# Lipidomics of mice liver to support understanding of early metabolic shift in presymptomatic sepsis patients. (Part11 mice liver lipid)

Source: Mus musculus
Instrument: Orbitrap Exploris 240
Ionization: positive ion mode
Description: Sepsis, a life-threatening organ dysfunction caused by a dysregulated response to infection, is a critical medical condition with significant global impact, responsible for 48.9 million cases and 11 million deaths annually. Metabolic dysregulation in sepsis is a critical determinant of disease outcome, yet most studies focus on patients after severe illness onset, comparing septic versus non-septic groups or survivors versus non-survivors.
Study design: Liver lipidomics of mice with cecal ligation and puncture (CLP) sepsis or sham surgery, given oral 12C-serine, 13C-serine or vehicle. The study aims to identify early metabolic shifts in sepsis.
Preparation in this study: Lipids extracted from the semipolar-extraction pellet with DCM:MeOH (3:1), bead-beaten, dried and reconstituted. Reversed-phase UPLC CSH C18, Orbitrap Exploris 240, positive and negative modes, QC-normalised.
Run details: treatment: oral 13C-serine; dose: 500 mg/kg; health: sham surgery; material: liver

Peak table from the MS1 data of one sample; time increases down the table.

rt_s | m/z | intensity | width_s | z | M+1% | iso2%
826 | 408.369 | 1.6e5 | 20 | - | - | -
827 | 1305.973 | 2.3e5 | 7 | - | - | -
827 | 654.333 | 1.4e5 | 15 | - | - | -
827 | 335.279 | 1.4e5 | 9 | - | - | -
828 | 1059.257 | 2.3e5 | 7 | 1 | 68 | 62
828 | 693.687 | 7.9e5 | 4 | 1 | 49 | 19
828 | 667.670 | 7.0e5 | 4 | 1 | 54 | 16
828 | 602.587 | 6.5e5 | 5 | 1 | 46 | -
828 | 774.600 | 4.8e5 | 4 | 1 | 54 | -
828 | 658.553 | 2.9e5 | 3 | - | - | -
828 | 632.538 | 2.7e5 | 3 | - | - | -
828 | 1263.115 | 1.9e5 | 3 | - | - | -
828 | 715.674 | 1.7e5 | 3 | - | - | -
828 | 868.681 | 1.4e5 | 4 | - | - | -
829 | 616.564 | 1.4e6 | 3 | 1 | 48 | 15
829 | 576.571 | 7.5e5 | 4 | 1 | 40 | 17
829 | 653.656 | 1.4e5 | 3 | - | - | -
830 | 1088.158 | 3.2e5 | 3 | 1 | 68 | -
830 | 728.581 | 3.1e5 | 3 | 1 | 61 | -
830 | 1087.161 | 2.8e5 | 3 | - | - | -
830 | 759.569 | 2.3e5 | 12 | - | - | -
830 | 733.541 | 2.3e5 | 3 | - | - | -
830 | 1220.253 | 1.7e5 | 3 | 1 | 49 | -
830 | 1218.254 | 1.3e5 | 3 | 1 | 105 | -
830 | 1237.178 | 1.3e6 | 4 | 1 | 99 | 69
830 | 810.682 | 1.2e6 | 4 | 1 | 59 | 26
830 | 1176.209 | 1.2e6 | 5 | 1 | 115 | -
830 | 1292.238 | 1.1e6 | 4 | 1 | 117 | -
830 | 832.663 | 1.1e6 | 4 | 1 | 68 | 27
830 | 1236.176 | 1.0e6 | 8 | - | - | -
830 | 1233.273 | 9.3e5 | 4 | 1 | 112 | 70
830 | 1232.273 | 6.9e5 | 5 | - | - | -
830 | 815.698 | 6.6e5 | 5 | - | - | -
830 | 1076.287 | 6.2e5 | 4 | - | - | -
830 | 1074.288 | 6.1e5 | 3 | - | - | -
830 | 1264.202 | 3.8e5 | 5 | 1 | 90 | 84
830 | 341.305 | 3.0e5 | 4 | - | - | -
830 | 1205.239 | 2.9e5 | 4 | 1 | 77 | 51
830 | 1130.347 | 2.8e5 | 4 | - | - | -
830 | 566.548 | 2.3e5 | 3 | - | - | -
830 | 1278.221 | 2.2e5 | 3 | 1 | 123 | -
830 | 1204.238 | 1.8e5 | 5 | - | - | -
831 | 1290.077 | 9.5e5 | 3 | 1 | 101 | 40
831 | 842.664 | 4.1e5 | 5 | 1 | 56 | -
831 | 337.274 | 3.3e5 | 4 | - | - | -
831 | 628.552 | 2.5e5 | 10 | - | - | -
831 | 700.588 | 2.4e5 | 3 | - | - | -
831 | 753.061 | 1.6e5 | 7 | - | - | -
831 | 985.722 | 1.3e5 | 4 | - | - | -
832 | 784.667 | 9.6e5 | 4 | 1 | 62 | 27
832 | 806.647 | 8.9e5 | 4 | 1 | 62 | 27
832 | 720.650 | 5.2e5 | 4 | 1 | 60 | -
832 | 950.802 | 4.6e5 | 5 | 1 | 59 | -
832 | 629.552 | 4.5e5 | 5 | 1 | 58 | -
832 | 647.564 | 3.5e5 | 3 | 1 | 46 | -
832 | 1317.096 | 3.0e5 | 3 | - | - | -
832 | 690.603 | 3.0e5 | 3 | 1 | 62 | -
832 | 955.758 | 2.5e5 | 4 | 1 | 65 | -
832 | 978.832 | 2.4e5 | 5 | 1 | 58 | -
832 | 992.810 | 2.2e5 | 15 | 1 | 74 | -
832 | 756.635 | 1.8e5 | 6 | - | - | -
832 | 788.477 | 1.6e5 | 7 | - | - | -
832 | 941.704 | 1.6e5 | 6 | - | - | -
832 | 628.379 | 1.6e5 | 7 | - | - | -
832 | 1446.381 | 1.6e5 | 3 | - | - | -
832 | 656.582 | 1.5e5 | 8 | - | - | -
832 | 727.500 | 1.3e5 | 3 | - | - | -
832 | 971.735 | 1.3e5 | 3 | - | - | -
832 | 1082.253 | 3.0e5 | 3 | 1 | 80 | 85
832 | 927.727 | 2.4e5 | 5 | - | - | -
832 | 1289.132 | 2.1e5 | 3 | - | - | -
832 | 922.770 | 2.1e5 | 12 | - | - | -
832 | 609.381 | 1.4e5 | 11 | - | - | -
833 | 1382.291 | 1.4e5 | 3 | - | - | -
834 | 684.570 | 8.8e5 | 4 | 1 | 49 | -
834 | 698.255 | 8.0e5 | 6 | 1 | 68 | 57
834 | 705.688 | 5.6e5 | 4 | 1 | 51 | -
834 | 701.525 | 1.3e5 | 7 | 3 | 102 | -
834 | 693.686 | 8.9e5 | 4 | 1 | 49 | -
834 | 666.566 | 7.5e5 | 3 | 1 | 66 | -
834 | 602.588 | 6.6e5 | 5 | 1 | 52 | -
834 | 722.628 | 3.5e5 | 4 | 1 | 54 | -
835 | 827.699 | 3.8e5 | 5 | - | - | -
835 | 702.413 | 3.3e5 | 21 | - | - | -
835 | 671.521 | 2.8e5 | 5 | 1 | 59 | -
835 | 701.252 | 2.4e5 | 6 | - | - | -
835 | 694.596 | 2.2e5 | 4 | - | - | -
835 | 684.612 | 1.6e5 | 10 | - | - | -
835 | 543.340 | 1.3e5 | 21 | - | - | -
836 | 1075.288 | 8.7e5 | 4 | 1 | 98 | 60
836 | 1261.373 | 8.1e5 | 4 | - | - | -
836 | 203.086 | 7.5e5 | 4 | - | - | -
836 | 1074.288 | 7.3e5 | 5 | - | - | -
836 | 1241.272 | 6.6e5 | 3 | 1 | 108 | 103
836 | 1118.241 | 5.3e5 | 3 | 1 | 37 | -
836 | 1247.357 | 5.2e5 | 3 | - | - | -
836 | 1221.162 | 4.7e5 | 3 | - | - | -
836 | 1130.349 | 4.5e5 | 4 | 1 | 90 | 107
836 | 359.028 | 2.3e5 | 3 | - | - | -
836 | 1186.309 | 2.3e5 | 3 | - | - | -
836 | 368.425 | 2.1e5 | 21 | - | - | -
836 | 748.546 | 2.1e5 | 17 | - | - | -
836 | 739.888 | 2.0e5 | 6 | - | - | -
836 | 759.564 | 1.9e5 | 8 | - | - | -
836 | 687.444 | 1.8e5 | 37 | - | - | -
836 | 796.580 | 1.8e5 | 17 | - | - | -
836 | 299.062 | 1.8e5 | 5 | - | - | -
836 | 520.333 | 1.8e5 | 25 | - | - | -
836 | 521.328 | 1.5e5 | 5 | - | - | -
836 | 304.896 | 1.4e5 | 92 | - | - | -
836 | 332.331 | 1.4e5 | 32 | - | - | -
836 | 823.666 | 1.0e6 | 5 | 1 | 57 | 25
836 | 1192.314 | 5.6e5 | 3 | 1 | 51 | 31
836 | 1190.316 | 4.5e5 | 5 | 1 | 103 | -
836 | 388.254 | 2.5e5 | 3 | - | - | -
836 | 716.678 | 2.4e5 | 3 | - | - | -
836 | 848.515 | 2.2e5 | 26 | 1 | 57 | -
836 | 1442.257 | 1.9e5 | 9 | - | - | -
837 | 1134.255 | 3.9e5 | 5 | 1 | 107 | 106
837 | 715.675 | 3.2e5 | 4 | - | - | -
837 | 697.538 | 2.8e5 | 5 | 1 | 61 | -
837 | 743.546 | 2.7e5 | 3 | - | - | -
837 | 891.654 | 2.7e5 | 3 | - | - | -
837 | 713.511 | 2.5e5 | 3 | - | - | -
837 | 528.411 | 2.2e5 | 46 | - | - | -
837 | 778.915 | 2.1e5 | 6 | - | - | -
837 | 720.612 | 1.9e5 | 3 | - | - | -
837 | 1164.285 | 1.6e5 | 5 | - | - | -
837 | 333.300 | 1.3e5 | 5 | - | - | -
838 | 564.644 | 1.3e6 | 3 | 1 | 44 | -
838 | 1097.399 | 9.4e5 | 3 | 1 | 80 | 66
838 | 692.582 | 6.1e5 | 5 | 1 | 49 | -
838 | 1327.227 | 4.0e5 | 10 | 1 | 131 | 107
838 | 1240.173 | 2.9e5 | 3 | 1 | 53 | -
838 | 748.645 | 2.6e5 | 3 | - | - | -
838 | 1383.289 | 2.4e5 | 10 | 1 | 114 | -
838 | 718.598 | 1.7e5 | 3 | - | - | -
838 | 685.436 | 1.0e6 | 27 | 1 | 51 | -
838 | 1096.398 | 7.6e5 | 3 | - | - | -
838 | 522.443 | 5.4e5 | 5 | 1 | 55 | -
838 | 1070.366 | 4.8e5 | 3 | - | - | -
838 | 1068.365 | 4.4e5 | 3 | 1 | 93 | -
838 | 1082.367 | 3.8e5 | 3 | - | - | -
838 | 1292.240 | 3.2e5 | 3 | - | - | -
838 | 1081.362 | 3.0e5 | 3 | - | - | -
838 | 818.225 | 2.8e5 | 3 | 1 | 67 | 75
838 | 1084.368 | 2.2e5 | 3 | - | - | -
838 | 605.512 | 2.1e5 | 3 | - | - | -
838 | 833.607 | 2.0e5 | 3 | - | - | -
838 | 686.202 | 1.9e5 | 40 | - | - | -
838 | 740.555 | 1.5e5 | 28 | - | - | -
838 | 701.525 | 1.3e5 | 9 | - | - | -
839 | 1056.276 | 6.8e5 | 3 | 1 | 91 | 80
839 | 1061.267 | 3.1e5 | 3 | 1 | 61 | 60
839 | 1387.195 | 3.0e5 | 4 | - | - | -
839 | 282.905 | 1.9e5 | 32 | - | - | -
839 | 350.892 | 1.7e5 | 78 | - | - | -
839 | 662.498 | 1.6e5 | 3 | - | - | -
839 | 828.650 | 1.6e5 | 3 | - | - | -
840 | 1113.340 | 2.0e5 | 3 | 1 | 86 | -
840 | 1112.338 | 1.4e5 | 3 | - | - | -
840 | 1116.334 | 1.3e5 | 7 | - | - | -
840 | 860.326 | 5.0e5 | 4 | 1 | 72 | 67
841 | 631.527 | 5.2e5 | 5 | 1 | 49 | -
841 | 1140.733 | 3.3e5 | 3 | 1 | 71 | -
841 | 626.572 | 3.1e5 | 5 | 1 | 58 | -
841 | 647.502 | 2.5e5 | 4 | 1 | 41 | -
841 | 668.622 | 1.7e5 | 5 | - | - | -
841 | 1067.645 | 1.7e5 | 3 | 1 | 90 | -
841 | 704.583 | 1.3e5 | 3 | - | - | -
842 | 1232.272 | 1.1e6 | 4 | 1 | 123 | -
842 | 1204.238 | 3.1e5 | 4 | 1 | 108 | -
842 | 1218.251 | 2.3e5 | 5 | 1 | 116 | 99
842 | 681.541 | 2.0e5 | 4 | 1 | 45 | -
842 | 676.588 | 1.3e5 | 3 | 1 | 57 | -
842 | 666.687 | 5.9e5 | 5 | 1 | 51 | -
842 | 1075.288 | 5.8e5 | 5 | 1 | 99 | 60
842 | 1130.349 | 4.6e5 | 5 | 1 | 106 | 98
842 | 615.580 | 2.0e5 | 5 | - | - | -
842 | 1102.317 | 1.8e5 | 5 | 1 | 90 | 89
843 | 593.598 | 6.7e5 | 5 | 1 | 42 | -
843 | 418.880 | 1.4e5 | 47 | - | - | -
844 | 657.544 | 9.6e5 | 5 | 1 | 47 | 13
844 | 652.588 | 8.5e5 | 4 | 1 | 45 | 11
844 | 673.518 | 4.2e5 | 4 | 1 | 38 | 19
845 | 548.459 | 8.8e5 | 4 | 1 | 42 | 13
845 | 587.423 | 3.6e5 | 5 | 1 | 43 | -
845 | 666.640 | 2.0e5 | 5 | 1 | 54 | -
846 | 1385.289 | 2.0e5 | 16 | - | - | -
846 | 852.684 | 1.3e5 | 7 | 1 | 71 | -
846 | 707.703 | 1.0e6 | 4 | 1 | 49 | 13
846 | 616.603 | 7.9e5 | 4 | 1 | 45 | -
846 | 1172.305 | 6.8e5 | 3 | 1 | 107 | -
846 | 672.568 | 3.4e5 | 4 | 1 | 58 | -
846 | 1144.271 | 2.4e5 | 3 | 1 | 89 | 96
846 | 693.688 | 1.8e5 | 3 | - | - | -
846 | 688.622 | 1.6e5 | 6 | 1 | 50 | -
846 | 1134.255 | 1.6e5 | 5 | - | - | -
847 | 1326.228 | 3.5e5 | 11 | - | - | -
847 | 1158.283 | 1.9e5 | 4 | 1 | 101 | 97
847 | 1190.314 | 1.4e5 | 5 | 1 | 108 | -
848 | 608.598 | 9.6e5 | 4 | 1 | 45 | -
848 | 630.580 | 8.6e5 | 4 | 1 | 41 | 16
848 | 681.687 | 3.7e5 | 4 | 1 | 56 | -
848 | 590.587 | 3.4e5 | 4 | 1 | 60 | -
848 | 1208.296 | 2.4e5 | 3 | 1 | 70 | 38
848 | 1386.289 | 1.6e5 | 9 | - | - | -
848 | 678.603 | 1.6e5 | 3 | - | - | -
848 | 798.681 | 2.7e5 | 4 | 1 | 65 | 28
848 | 781.583 | 1.6e5 | 9 | - | - | -
848 | 719.560 | 1.4e5 | 3 | - | - | -
848 | 790.586 | 1.4e5 | 12 | - | - | -
849 | 1232.273 | 8.9e5 | 3 | 1 | 110 | 106
849 | 680.583 | 7.5e5 | 4 | 1 | 49 | -
849 | 701.409 | 5.1e5 | 26 | - | - | -
849 | 685.538 | 3.3e5 | 4 | 1 | 50 | -
849 | 820.663 | 3.1e5 | 4 | 1 | 51 | -
849 | 736.644 | 2.9e5 | 3 | - | - | -
849 | 701.514 | 2.2e5 | 5 | 1 | 46 | -
849 | 708.611 | 1.9e5 | 5 | - | - | -
849 | 690.603 | 1.6e5 | 3 | - | - | -
849 | 1224.303 | 1.4e5 | 3 | 1 | 95 | -
849 | 714.603 | 1.4e5 | 3 | - | - | -
849 | 1323.323 | 1.3e5 | 11 | - | - | -
849 | 722.630 | 1.3e5 | 3 | - | - | -
849 | 1325.324 | 1.3e5 | 3 | - | - | -
849 | 888.303 | 2.0e5 | 3 | - | - | -
849 | 889.304 | 1.9e5 | 3 | 1 | 82 | -
849 | 1226.303 | 1.8e5 | 10 | 1 | 66 | 38
849 | 1206.232 | 1.7e5 | 3 | 1 | 63 | -
851 | 966.226 | 1.1e6 | 3 | 1 | 91 | 83
851 | 569.433 | 3.7e5 | 22 | 1 | 29 | -
851 | 734.628 | 1.6e5 | 3 | - | - | -
851 | 759.902 | 1.4e5 | 20 | - | - | -
851 | 720.874 | 1.3e5 | 9 | - | - | -
851 | 779.247 | 1.3e5 | 15 | - | - | -
851 | 706.598 | 4.6e5 | 5 | - | - | -
851 | 1141.738 | 4.4e5 | 4 | - | - | -
851 | 1067.643 | 3.9e5 | 3 | 1 | 91 | -
851 | 684.203 | 3.8e5 | 58 | - | - | -
851 | 1140.733 | 3.7e5 | 5 | - | - | -
851 | 707.601 | 3.4e5 | 4 | - | - | -
851 | 816.299 | 3.3e5 | 3 | 1 | 64 | 36
851 | 727.527 | 2.7e5 | 3 | - | - | -
851 | 762.660 | 2.5e5 | 4 | - | - | -
851 | 711.554 | 2.4e5 | 3 | 1 | 54 | -
851 | 728.532 | 2.1e5 | 5 | - | - | -
851 | 765.522 | 1.8e5 | 3 | - | - | -
851 | 396.332 | 1.6e5 | 115 | - | - | -
852 | 1322.393 | 1.5e6 | 5 | 1 | 120 | -
852 | 634.614 | 1.2e6 | 4 | 1 | 44 | -
852 | 656.594 | 1.1e6 | 4 | 1 | 57 | -
852 | 1316.295 | 6.9e5 | 3 | 1 | 72 | 63
852 | 1315.294 | 4.4e5 | 4 | - | - | -
852 | 707.702 | 4.0e5 | 5 | - | - | -
852 | 744.593 | 3.3e5 | 4 | - | - | -
852 | 1321.378 | 3.2e5 | 3 | - | - | -
852 | 782.575 | 2.6e5 | 3 | - | - | -
852 | 905.667 | 2.6e5 | 7 | 1 | 72 | -
852 | 537.535 | 2.1e5 | 52 | - | - | -
852 | 617.606 | 1.9e5 | 3 | - | - | -
852 | 875.652 | 1.8e5 | 14 | - | - | -
852 | 600.468 | 1.6e5 | 41 | - | - | -
852 | 754.553 | 1.5e5 | 6 | - | - | -
852 | 227.449 | 1.3e5 | 4 | - | - | -
853 | 1336.396 | 1.3e6 | 4 | 1 | 99 | 102
853 | 1335.391 | 6.7e5 | 5 | - | - | -
853 | 203.086 | 4.0e5 | 7 | - | - | -
853 | 774.565 | 2.5e5 | 5 | - | - | -
853 | 716.437 | 2.4e5 | 11 | - | - | -
853 | 732.613 | 2.2e5 | 3 | - | - | -
853 | 1281.363 | 1.8e5 | 9 | 1 | 87 | -
853 | 566.570 | 1.6e5 | 24 | - | - | -
853 | 646.474 | 1.6e5 | 8 | - | - | -
853 | 299.062 | 1.4e5 | 10 | - | - | -
853 | 758.567 | 1.3e5 | 12 | - | - | -
853 | 778.584 | 1.8e5 | 15 | - | - | -
853 | 811.104 | 1.7e5 | 14 | - | - | -
854 | 740.221 | 1.6e5 | 30 | - | - | -
854 | 869.147 | 1.4e5 | 5 | - | - | -
855 | 687.514 | 9.0e5 | 3 | 1 | 56 | -
855 | 1232.040 | 5.0e5 | 3 | 1 | 63 | -
855 | 681.498 | 5.0e5 | 3 | - | - | -
855 | 313.274 | 4.0e5 | 4 | - | - | -
855 | 341.305 | 3.7e5 | 4 | - | - | -
855 | 269.226 | 3.5e5 | 7 | 1 | 28 | -
855 | 755.502 | 2.9e5 | 4 | - | - | -
855 | 670.635 | 6.0e5 | 3 | 1 | 50 | -
855 | 597.545 | 4.8e5 | 3 | 1 | 42 | -
855 | 677.486 | 4.3e5 | 3 | 1 | 43 | -
855 | 749.485 | 3.3e5 | 4 | - | - | -
855 | 817.472 | 2.7e5 | 3 | - | - | -
855 | 704.512 | 2.7e5 | 7 | - | - | -
855 | 803.589 | 1.7e5 | 14 | - | - | -
855 | 740.639 | 1.7e5 | 14 | - | - | -
856 | 750.409 | 2.3e5 | 4 | 1 | 47 | -
857 | 1242.081 | 8.2e5 | 3 | 1 | 84 | 35
857 | 576.535 | 2.2e5 | 60 | - | - | -
857 | 710.394 | 1.9e5 | 15 | - | - | -
857 | 639.660 | 1.7e5 | 39 | - | - | -
857 | 951.805 | 1.7e5 | 12 | - | - | -
857 | 1322.320 | 1.5e5 | 5 | - | - | -
857 | 1112.338 | 1.5e5 | 4 | 1 | 94 | -
857 | 1056.275 | 7.2e5 | 5 | 1 | 81 | 82
857 | 721.597 | 6.3e5 | 4 | 1 | 44 | -
857 | 1268.097 | 5.4e5 | 3 | 1 | 78 | 36
857 | 682.635 | 4.7e5 | 4 | 1 | 49 | -
857 | 605.550 | 3.2e5 | 5 | - | - | -
857 | 955.758 | 1.6e5 | 6 | - | - | -
857 | 714.531 | 1.4e5 | 4 | - | - | -
857 | 1006.865 | 1.4e5 | 5 | 1 | 71 | -
858 | 1171.418 | 1.1e6 | 3 | 1 | 102 | 71
858 | 1170.417 | 9.2e5 | 3 | - | - | -
858 | 708.650 | 6.4e5 | 4 | 1 | 52 | -
858 | 1155.381 | 3.9e5 | 3 | 1 | 107 | 104
858 | 1142.381 | 3.2e5 | 3 | 1 | 102 | 106
858 | 696.649 | 2.8e5 | 5 | 1 | 41 | -
858 | 716.641 | 2.7e5 | 4 | 1 | 42 | -
858 | 631.567 | 2.6e5 | 4 | 1 | 43 | -
858 | 722.666 | 2.3e5 | 4 | - | - | -
858 | 623.562 | 1.5e5 | 3 | - | - | -
858 | 1141.367 | 1.5e5 | 3 | - | - | -
858 | 1137.285 | 1.4e5 | 3 | - | - | -
858 | 713.529 | 1.3e5 | 3 | - | - | -
859 | 694.634 | 8.5e5 | 3 | 1 | 45 | -
859 | 470.369 | 1.8e5 | 133 | - | - | -
859 | 782.082 | 1.5e5 | 7 | - | - | -
859 | 770.610 | 1.5e5 | 3 | - | - | -
859 | 771.608 | 1.4e5 | 3 | - | - | -
859 | 765.522 | 1.3e6 | 3 | 1 | 51 | 17
859 | 800.655 | 1.2e6 | 5 | 1 | 61 | 22
859 | 786.640 | 1.0e6 | 4 | 1 | 52 | 13
859 | 727.567 | 8.2e5 | 4 | 1 | 63 | 24
859 | 1132.295 | 4.4e5 | 3 | 1 | 63 | 35
859 | 1130.291 | 3.7e5 | 3 | 1 | 93 | -
859 | 1188.365 | 1.9e5 | 5 | 1 | 68 | 51
859 | 785.620 | 1.5e5 | 3 | - | - | -
859 | 1186.356 | 1.3e5 | 3 | 1 | 106 | -
861 | 774.357 | 5.3e5 | 3 | 1 | 32 | -
861 | 758.383 | 1.3e5 | 3 | - | - | -
861 | 750.660 | 2.5e5 | 5 | 1 | 75 | -
861 | 668.582 | 2.0e5 | 3 | - | - | -
861 | 806.585 | 1.8e5 | 5 | 1 | 67 | -
861 | 629.550 | 1.8e5 | 3 | - | - | -
861 | 673.537 | 1.3e5 | 3 | - | - | -
862 | 1318.232 | 1.4e6 | 3 | 1 | 101 | 71
862 | 693.689 | 6.5e5 | 4 | 1 | 61 | -
862 | 694.597 | 4.2e5 | 5 | 1 | 45 | -
862 | 738.598 | 4.0e5 | 3 | 1 | 36 | -
862 | 772.274 | 3.4e5 | 5 | - | - | -
862 | 749.749 | 3.4e5 | 4 | 1 | 67 | -
862 | 732.581 | 2.5e5 | 4 | - | - | -
862 | 870.696 | 2.5e5 | 5 | 1 | 52 | -
862 | 1296.253 | 2.2e5 | 3 | - | - | -
862 | 692.663 | 2.1e5 | 3 | - | - | -
862 | 696.609 | 2.0e5 | 3 | 1 | 44 | -
862 | 669.587 | 1.5e5 | 3 | - | - | -
863 | 1292.217 | 7.3e5 | 3 | 1 | 82 | 58
863 | 706.682 | 5.5e5 | 5 | - | - | -
863 | 735.734 | 3.3e5 | 4 | 1 | 55 | -
863 | 773.274 | 3.1e5 | 4 | 1 | 69 | 34
863 | 699.554 | 2.0e5 | 4 | - | - | -
863 | 800.567 | 1.9e5 | 3 | - | - | -
863 | 722.633 | 1.7e5 | 3 | - | - | -
863 | 720.538 | 1.6e5 | 5 | - | - | -
863 | 772.569 | 1.4e5 | 8 | - | - | -
863 | 715.527 | 1.3e5 | 7 | - | - | -
863 | 692.619 | 6.4e5 | 4 | 1 | 51 | -
863 | 812.696 | 3.7e5 | 5 | 1 | 65 | 28
863 | 829.716 | 2.9e5 | 9 | 1 | 53 | -
863 | 656.583 | 2.9e5 | 16 | 1 | 54 | -
863 | 892.243 | 1.4e5 | 3 | - | - | -
863 | 760.222 | 1.4e5 | 40 | - | - | -
863 | 836.689 | 1.4e5 | 4 | - | - | -
864 | 660.569 | 9.2e5 | 4 | 1 | 43 | 19
864 | 697.574 | 5.2e5 | 4 | 1 | 58 | -
864 | 681.688 | 5.0e5 | 5 | 1 | 53 | -
864 | 834.680 | 3.5e5 | 4 | - | - | -
864 | 713.549 | 2.2e5 | 4 | - | - | -
864 | 811.104 | 1.8e5 | 8 | - | - | -
864 | 712.644 | 1.7e5 | 8 | - | - | -
865 | 934.344 | 3.7e5 | 4 | 1 | 92 | 86
865 | 720.614 | 2.1e5 | 4 | - | - | -
865 | 424.897 | 1.4e5 | 77 | - | - | -
866 | 1268.260 | 5.0e5 | 14 | 1 | 72 | 51
866 | 1266.262 | 3.5e5 | 14 | - | - | -
866 | 1206.293 | 2.4e5 | 6 | 1 | 103 | -
866 | 949.689 | 1.7e5 | 7 | 1 | 67 | 39
866 | 907.260 | 1.7e5 | 3 | 1 | 91 | -
866 | 906.259 | 1.4e5 | 4 | - | - | -
867 | 1410.415 | 9.4e5 | 4 | 1 | 111 | 95
867 | 1396.408 | 8.9e5 | 4 | 1 | 116 | -
867 | 288.922 | 7.5e5 | 149 | - | - | -
867 | 1056.276 | 4.7e5 | 5 | 1 | 96 | 99
867 | 1389.311 | 3.4e5 | 4 | 1 | 133 | -
867 | 928.762 | 2.9e5 | 6 | 1 | 82 | 32
867 | 933.716 | 2.2e5 | 7 | 1 | 71 | -
867 | 1370.209 | 2.0e5 | 3 | - | - | -
867 | 1369.165 | 1.7e5 | 3 | 1 | 133 | 90
867 | 817.607 | 1.7e5 | 11 | - | - | -
